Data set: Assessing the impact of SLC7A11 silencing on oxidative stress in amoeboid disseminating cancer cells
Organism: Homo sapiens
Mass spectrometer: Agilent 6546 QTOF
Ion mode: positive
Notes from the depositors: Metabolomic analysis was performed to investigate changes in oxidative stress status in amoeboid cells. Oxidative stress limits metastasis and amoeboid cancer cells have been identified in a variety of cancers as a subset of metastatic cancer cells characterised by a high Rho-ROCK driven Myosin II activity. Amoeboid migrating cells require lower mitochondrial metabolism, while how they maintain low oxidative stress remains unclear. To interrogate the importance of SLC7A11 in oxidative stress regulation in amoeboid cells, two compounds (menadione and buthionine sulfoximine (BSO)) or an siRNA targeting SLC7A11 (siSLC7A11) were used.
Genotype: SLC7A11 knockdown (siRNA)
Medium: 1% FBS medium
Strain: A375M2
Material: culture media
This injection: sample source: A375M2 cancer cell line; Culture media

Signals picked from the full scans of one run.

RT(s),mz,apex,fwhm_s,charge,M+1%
8,741.419,7.9e3,4,-,-
8,428.223,6.7e3,4,-,-
8,455.275,6.2e3,5,-,-
9,413.263,7.2e3,3,-,-
11,122.070,1.7e4,3,-,-
11,574.458,1.2e4,4,1,44
11,282.903,1.1e4,4,-,-
12,339.371,1.7e4,6,-,-
12,344.873,1.4e4,6,-,-
12,328.896,1.0e4,5,-,-
12,474.831,1.0e4,5,-,-
12,534.383,8.9e3,4,-,-
12,599.361,6.8e3,6,1,35
12,412.860,6.1e3,5,-,-
12,170.927,5.9e3,4,-,-
13,140.916,2.4e4,5,-,-
13,143.996,1.3e4,7,-,-
13,128.019,1.0e4,11,-,-
13,162.972,1.0e4,5,-,-
13,214.926,9.7e3,12,-,-
13,218.909,5.4e3,15,-,-
14,110.008,1.6e4,6,-,-
15,100.956,6.5e3,14,-,-
15,126.966,5.5e3,25,-,-
16,627.642,6.6e3,8,-,-
18,140.001,1.2e4,25,-,-
20,627.647,7.6e3,20,1,53
22,186.006,1.0e4,24,-,-
25,136.930,2.8e4,8,-,-
27,124.086,6.9e3,29,-,-
27,127.130,5.7e3,17,-,-
28,160.180,2.2e4,19,-,-
29,243.897,5.8e3,34,-,-
31,143.153,1.2e4,15,-,-
32,120.935,2.4e4,8,-,-
33,204.887,1.0e4,12,-,-
39,101.949,2.1e4,11,-,-
40,174.877,8.0e3,15,-,-
41,117.930,1.9e4,20,-,-
41,282.891,7.4e3,20,-,-
41,233.889,5.9e3,26,-,-
42,298.868,2.1e4,17,-,-
42,126.935,1.4e4,20,-,-
42,320.851,7.7e3,11,-,-
43,252.863,7.0e3,20,-,-
44,218.909,9.5e3,40,-,-
44,450.807,9.2e3,22,-,-
44,304.885,5.9e3,20,-,-
44,258.880,5.8e3,19,-,-
45,236.898,3.6e4,40,-,-
46,214.926,1.9e4,10,-,-
46,118.946,8.8e3,19,-,-
46,436.819,7.2e3,25,-,-
46,456.824,5.6e3,28,-,-
47,118.927,8.4e3,49,-,-
47,218.888,7.6e3,43,-,-
47,626.766,6.8e3,7,-,-
48,255.943,6.8e3,33,-,-
48,100.963,6.6e3,16,-,-
49,109.942,6.4e3,24,-,-
49,510.824,6.4e3,28,-,-
49,201.101,6.1e3,34,-,-
49,216.921,5.7e3,9,-,-
50,226.896,9.0e3,21,-,-
51,612.781,8.3e3,29,-,-
52,302.890,2.3e4,32,-,-
52,228.922,1.2e4,24,-,-
52,396.827,8.9e3,25,-,-
52,296.914,5.8e3,31,-,-
54,278.905,1.5e4,29,1,24
54,420.854,1.1e4,26,-,-
55,398.872,2.6e4,28,-,-
55,590.800,1.6e4,30,-,-
55,207.922,1.3e4,25,-,-
55,198.917,1.3e4,28,-,-
55,380.865,5.5e3,33,-,-
56,196.915,1.4e4,24,-,-
57,200.928,2.8e4,27,-,-
57,414.838,2.8e4,25,1,6
57,610.801,6.6e3,17,-,-
59,443.791,8.6e3,36,-,-
60,314.877,9.0e3,31,-,-
60,197.923,6.4e3,18,-,-
60,306.889,6.2e3,26,-,-
60,596.813,5.9e3,32,-,-
61,619.753,7.7e3,39,-,-
62,427.825,1.0e4,38,-,-
62,358.880,8.5e3,26,-,-
64,428.826,2.5e4,43,-,-
64,200.936,6.5e3,41,-,-
65,214.926,1.8e4,13,-,-
65,766.762,8.0e3,38,-,-
67,574.832,1.0e4,37,-,-
67,449.807,6.0e3,26,-,-
68,239.965,1.1e4,43,-,-
69,434.842,1.2e4,40,-,-
71,410.816,8.6e3,37,-,-
71,626.769,7.1e3,38,-,-
72,242.915,5.4e3,41,-,-
73,632.784,6.0e3,36,-,-
